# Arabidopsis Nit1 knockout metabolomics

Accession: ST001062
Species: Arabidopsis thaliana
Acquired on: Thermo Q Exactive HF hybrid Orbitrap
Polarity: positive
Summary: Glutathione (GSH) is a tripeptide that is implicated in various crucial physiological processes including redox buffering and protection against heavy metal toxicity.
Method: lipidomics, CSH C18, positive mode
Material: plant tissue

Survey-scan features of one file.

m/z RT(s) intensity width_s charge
179.127 309 6.3e6 3 -
575.503 309 4.4e6 3 1
179.133 309 4.0e6 3 -
784.586 310 4.9e8 3 1
196.143 310 5.1e6 3 -
149.024 311 1.8e7 3 -
960.663 311 2.1e7 5 1
806.568 311 3.9e6 3 1
742.539 312 4.7e7 3 1
965.618 312 2.0e7 3 1
822.610 312 5.8e6 3 1
827.565 312 3.8e6 2 1
907.524 314 3.0e8 5 1
149.024 314 2.4e7 5 -
430.381 314 1.6e7 4 1
577.520 314 8.2e6 4 1
429.373 314 7.3e6 3 -
919.559 314 6.8e6 3 1
766.561 314 5.9e6 4 1
885.554 314 4.3e6 4 1
906.516 315 4.0e6 4 -
772.586 317 2.3e7 3 1
929.505 317 7.4e6 3 1
397.383 318 1.1e7 3 1
768.555 318 1.8e7 3 1
953.529 319 2.6e7 3 1
716.523 319 4.9e6 3 1
784.550 319 4.8e6 3 1
742.540 319 1.1e8 3 1
905.580 319 3.6e6 3 1
889.512 320 1.6e7 3 1
798.602 320 1.4e7 4 1
606.510 320 5.1e6 4 1
764.522 320 5.2e6 3 1
784.592 320 4.4e6 4 1
149.024 320 2.5e7 5 -
391.285 320 7.1e6 54 1
789.550 320 5.5e6 3 1
734.571 321 8.0e6 3 1
301.141 323 3.8e6 6 1
915.603 323 1.1e7 3 1
910.648 324 4.5e6 4 1
637.481 324 2.8e7 2 1
660.558 324 4.0e6 3 1
632.526 325 7.5e7 3 1
782.568 325 9.2e6 5 1
760.587 327 5.6e8 2 1
579.535 327 2.8e7 2 1
768.575 327 1.9e7 2 1
751.550 327 5.7e6 2 1
190.143 327 5.7e6 2 -
730.539 327 3.9e6 2 1
190.149 327 3.8e6 2 2
936.663 327 3.6e7 3 1
313.274 327 8.8e6 3 1
339.290 327 6.9e6 3 1
772.594 328 8.1e7 3 1
575.504 328 4.3e6 3 1
777.550 329 2.7e7 3 1
941.618 329 1.4e7 3 1
808.584 330 5.1e6 3 1
1194.819 330 4.6e6 3 1
798.610 332 8.6e6 3 1
907.523 333 4.0e7 3 1
803.565 333 8.4e6 3 1
149.024 333 2.2e7 8 -
494.566 333 5.5e6 3 1
740.548 334 4.7e6 3 1
905.580 334 3.5e6 4 1
786.602 336 3.5e8 4 1
808.584 336 2.3e7 4 1
196.647 336 3.7e6 4 -
718.539 337 1.2e7 4 1
812.617 337 2.3e7 4 1
967.634 337 4.7e6 3 1
803.566 340 1.3e7 3 1
798.610 340 4.9e6 3 1
301.141 340 4.7e6 13 1
149.024 343 2.4e7 4 -
891.528 343 2.2e7 3 1
913.510 343 3.6e6 4 1
784.661 345 5.1e6 4 1
774.602 345 4.7e6 3 1
744.555 346 3.2e7 3 1
766.537 346 6.3e6 4 1
532.440 346 3.9e6 5 1
149.024 346 2.2e7 4 -
812.618 347 4.6e6 4 1
608.526 351 1.2e8 3 1
613.481 351 5.2e7 3 1
591.499 351 5.4e6 3 1
634.541 352 3.4e7 3 1
639.497 352 1.4e7 3 1
663.455 353 1.3e8 3 1
680.481 353 5.8e7 3 1
750.559 353 4.0e7 3 1
764.575 353 1.6e7 3 1
552.536 353 1.4e7 4 1
709.517 353 6.2e6 4 1
534.525 353 5.1e6 4 1
708.514 355 1.3e7 4 -
685.437 355 1.1e7 3 1
574.518 355 4.9e6 4 1
707.492 355 3.6e6 3 -
149.024 356 2.7e7 9 -
779.565 358 2.9e7 5 1
774.610 358 2.6e7 4 1
909.539 359 8.2e6 3 1
938.679 361 3.9e6 4 1
550.629 362 1.0e7 3 1
943.634 362 8.8e6 4 1
301.141 362 5.2e6 6 1
788.618 365 6.2e7 3 1
842.673 365 5.7e7 4 1
864.655 365 2.1e7 5 1
816.657 365 1.7e7 4 1
680.620 365 9.2e6 4 1
838.639 365 5.7e6 4 1
149.024 367 3.0e7 5 -
186.058 367 1.4e7 59 1
885.554 368 2.5e7 4 1
893.544 371 5.8e8 5 1
892.537 371 5.1e7 5 -
223.382 371 6.4e6 5 2
223.632 371 4.5e6 5 2
223.389 371 3.9e6 5 2
768.579 372 1.0e7 4 1
915.526 375 4.0e6 3 1
939.549 376 2.9e7 3 1
149.024 376 2.7e7 11 -
885.554 379 8.8e6 4 1
610.541 379 1.3e8 4 1
575.504 379 4.8e6 4 1
313.274 379 4.6e6 4 1
638.573 379 4.4e6 4 1
337.274 379 3.9e6 4 1
615.497 381 5.1e7 4 1
301.141 383 5.2e6 7 1
636.557 384 1.3e7 4 1
641.513 384 1.0e7 3 1
772.586 385 5.0e6 4 1
149.024 387 2.5e7 6 -
580.546 387 5.5e6 4 1
915.526 387 8.4e6 6 1
893.544 389 8.3e7 4 1
892.536 390 5.1e6 4 -
636.557 391 1.1e7 3 1
149.024 392 2.8e7 5 1
641.513 392 7.1e6 3 1
569.436 392 6.4e6 7 1
568.428 392 4.1e6 5 -
165.128 393 4.3e6 4 1
824.618 395 3.8e6 4 1
680.620 397 5.2e6 6 1
702.602 397 4.6e6 6 1
798.602 397 4.7e6 3 1
545.509 398 1.2e7 3 1
784.662 402 2.8e7 4 1
749.624 402 2.2e7 3 1
789.617 402 1.6e7 3 1
149.024 403 3.0e7 13 1
870.704 403 7.0e6 4 1
892.686 403 5.9e6 3 1
548.505 404 5.8e7 3 1
475.415 404 4.4e6 3 1
844.689 404 2.9e7 4 1
682.636 404 4.6e6 4 1
141.001 406 4.4e6 105 1
869.559 406 2.0e7 3 1
866.671 406 1.7e7 6 1
149.024 409 2.6e7 4 -
617.513 411 8.1e6 4 1
612.557 411 7.1e6 4 1
553.441 411 3.9e6 5 1
149.024 413 3.0e7 6 -
301.141 417 8.3e6 38 1
643.528 420 7.4e6 4 1
638.573 420 6.7e6 4 1
149.024 421 3.5e7 7 -
848.616 421 3.6e6 4 1
826.633 422 1.1e7 4 1
800.618 423 1.3e7 4 1
822.600 423 3.5e6 4 1
149.024 425 2.7e7 3 -
149.024 428 2.6e7 4 -
149.024 432 2.7e7 5 -
787.601 433 3.7e6 4 1
782.645 434 5.5e6 4 1
141.001 434 4.1e6 33 -
871.575 436 9.8e8 5 1
217.890 436 1.1e7 5 2
826.634 436 8.5e6 5 1
218.140 436 6.4e6 5 -
217.896 436 6.3e6 5 2
218.147 436 3.6e6 5 -
893.556 437 1.4e7 7 1
682.635 438 4.9e6 4 1
149.024 438 2.5e7 3 -
149.024 440 2.5e7 3 -
787.601 441 3.8e6 7 1
149.024 443 2.6e7 3 -
894.701 443 7.3e6 4 1
859.644 444 4.8e6 4 1
872.718 445 2.9e7 3 1
710.667 445 4.4e6 3 1
871.575 446 4.5e8 4 1
614.573 446 4.1e7 4 1
854.688 446 4.0e7 2 1
832.242 446 3.3e7 2 1
579.535 446 2.9e7 4 1
893.556 446 2.2e7 4 1
619.528 446 1.8e7 4 1
782.646 446 1.2e7 4 1
747.609 446 6.5e6 8 1
217.890 446 4.7e6 3 2
397.383 446 4.2e6 2 1
648.609 447 1.1e7 3 1
149.024 450 3.5e7 8 1
721.596 450 5.3e6 3 1
787.601 450 3.8e6 3 -
784.657 450 3.6e6 6 -
149.024 455 3.0e7 4 -
301.141 457 1.0e7 10 1
141.001 458 4.3e6 9 -
149.024 460 3.3e7 4 1
768.667 462 3.8e7 3 1
828.649 462 1.8e7 3 1
850.631 462 3.6e6 4 1
648.609 465 1.8e7 4 1
149.024 466 3.5e7 14 1
301.141 469 1.1e7 8 -
861.659 472 9.4e6 4 1
856.704 472 1.5e7 4 1
906.261 476 6.9e7 3 1
149.024 478 2.8e7 2 -
536.577 481 4.8e6 4 1
149.024 482 3.1e7 8 -
141.001 482 4.5e6 22 1
642.604 485 1.1e8 3 1
607.567 485 7.0e7 3 1
814.672 485 1.3e7 3 1
341.305 485 1.0e7 3 1
625.578 485 4.8e6 3 1
647.559 485 3.9e7 5 1
149.024 489 3.0e7 3 -
301.141 490 1.1e7 6 1
149.024 494 3.3e7 4 -
149.024 496 3.3e7 3 -
832.704 498 2.9e7 3 1
397.383 498 1.3e7 3 1
856.680 498 6.9e6 3 1
537.445 498 9.0e7 4 1
536.438 498 6.2e7 4 -
837.659 498 1.2e7 3 1
581.436 498 7.6e6 4 1
535.431 498 6.0e6 4 -
716.672 500 6.4e7 3 1
681.635 500 5.6e6 3 1
149.024 501 3.2e7 3 -
721.627 501 4.0e6 4 1
141.001 503 4.4e6 21 -
980.280 505 9.8e7 3 1
864.634 509 1.4e7 4 1
886.615 509 4.4e6 4 1
812.657 512 2.1e7 4 1
795.630 512 6.1e6 4 1
149.024 512 4.0e7 17 -
890.725 512 2.1e7 3 1
895.680 512 1.1e7 3 1
817.612 512 8.8e6 4 1
149.024 521 3.7e7 4 1
768.667 522 1.0e7 4 1
149.024 524 3.3e7 2 -
141.001 525 4.5e6 21 1
149.024 528 3.3e7 9 -
1054.299 532 7.0e7 4 1
149.024 535 3.2e7 3 1
892.740 536 4.3e7 3 1
897.695 536 1.8e7 4 1
158.027 538 1.4e7 90 -
141.001 538 4.7e6 25 -
149.024 541 4.2e7 3 1
149.024 546 3.6e7 6 1
784.734 549 8.6e6 4 1
149.024 551 3.2e7 5 -
149.024 553 3.3e7 5 -
301.141 553 1.4e7 33 1
413.267 553 3.7e6 20 -
1128.318 556 8.1e7 3 1
766.651 558 2.2e8 4 1
771.606 558 1.3e7 5 1
749.624 558 7.1e6 4 1
149.024 558 3.8e7 2 -
894.756 559 2.7e7 3 1
868.740 559 8.0e6 3 1
899.711 559 6.7e6 5 1
149.024 561 3.4e7 3 1
141.001 570 4.5e6 17 1
149.024 571 4.6e7 10 1
149.024 575 3.5e7 5 -
141.001 578 4.2e6 12 -
870.756 582 1.0e7 3 1
875.711 582 5.6e6 3 1
149.024 583 4.3e7 6 1
896.772 583 7.5e6 4 1
901.727 583 4.2e6 5 1
149.024 591 4.4e7 7 -
413.267 591 5.2e6 55 -
149.024 594 3.4e7 2 1
149.024 596 3.3e7 5 1
149.024 606 3.6e7 6 -
141.001 607 4.4e6 33 -
149.024 608 3.4e7 2 -
149.024 610 4.0e7 3 1
149.024 614 3.8e7 3 -
149.024 618 3.8e7 7 1
141.001 618 4.3e6 11 -
692.635 619 5.0e6 4 1
697.591 619 4.3e6 5 1
397.383 619 3.8e6 4 1
150.027 624 3.5e6 5 -
149.024 630 3.8e7 5 -
141.001 630 4.5e6 14 -
149.024 632 3.6e7 4 1
149.024 637 4.1e7 3 1
149.024 640 4.2e7 3 -
397.384 643 5.6e6 3 1
694.651 643 4.4e6 3 1
699.606 643 4.1e6 3 1
149.024 644 4.2e7 6 -
545.509 644 5.4e6 4 1
141.001 644 4.7e6 32 -
150.027 646 3.7e6 10 -
869.834 658 1.4e7 3 1
874.789 658 6.1e6 3 1
150.027 658 4.0e6 8 -
149.024 660 4.8e7 16 -
301.141 660 1.9e7 136 -
545.509 663 5.1e6 4 1
818.776 663 4.4e6 4 1
150.027 667 4.0e6 9 -
545.509 670 5.6e6 4 1
149.024 675 5.0e7 11 1
367.336 677 9.7e6 3 1
149.024 679 4.2e7 2 -
141.001 683 4.6e6 12 -
149.024 686 4.5e7 9 1
149.024 693 4.6e7 6 1
149.024 697 4.4e7 3 -
727.707 699 8.8e6 5 -
1076.016 700 1.1e7 4 1
369.352 701 8.9e8 4 1
724.698 701 3.3e8 4 1
729.653 701 2.2e7 6 1
161.133 701 5.0e6 4 -
243.211 701 4.7e6 4 1
147.117 701 4.6e6 4 1
149.024 702 3.8e7 4 -
149.024 704 5.5e7 3 -
149.024 708 5.3e7 4 1
301.141 708 1.6e7 22 -
149.024 711 5.4e7 3 -
149.024 714 6.6e7 4 1
413.267 714 4.4e6 21 -
141.001 716 5.0e6 38 1
149.024 719 5.7e7 4 1
149.024 723 6.1e7 4 1
149.024 725 7.8e7 3 1
942.901 725 4.9e6 2 1
1128.317 725 3.5e6 2 2
141.001 728 4.4e6 7 -
149.024 731 6.6e7 6 -
131.163 733 3.7e6 3 -
150.027 735 6.2e6 7 -
149.024 737 8.0e7 6 1
369.352 742 6.0e7 2 1
1045.006 742 1.9e7 2 1
1049.961 742 4.4e6 3 1
1027.979 742 4.1e6 2 1
149.024 743 7.6e7 6 -
131.163 743 4.3e6 11 -
209.081 744 3.7e6 10 1
478.390 745 4.6e6 46 1
149.024 748 8.1e7 5 1
279.159 751 1.3e8 58 1
149.024 751 7.8e7 8 1
391.285 751 2.3e7 56 1
205.086 751 2.2e7 58 -
366.264 751 1.0e7 42 1
141.001 753 4.7e6 27 -
150.027 754 7.1e6 10 -
131.163 758 4.6e6 3 -
149.024 759 6.8e7 4 -
413.267 760 3.7e6 15 1
130.159 761 5.3e7 60 -
228.105 761 6.6e6 27 -
301.141 761 1.7e7 14 1
226.952 762 7.6e6 2 1
186.058 763 4.5e7 3 1
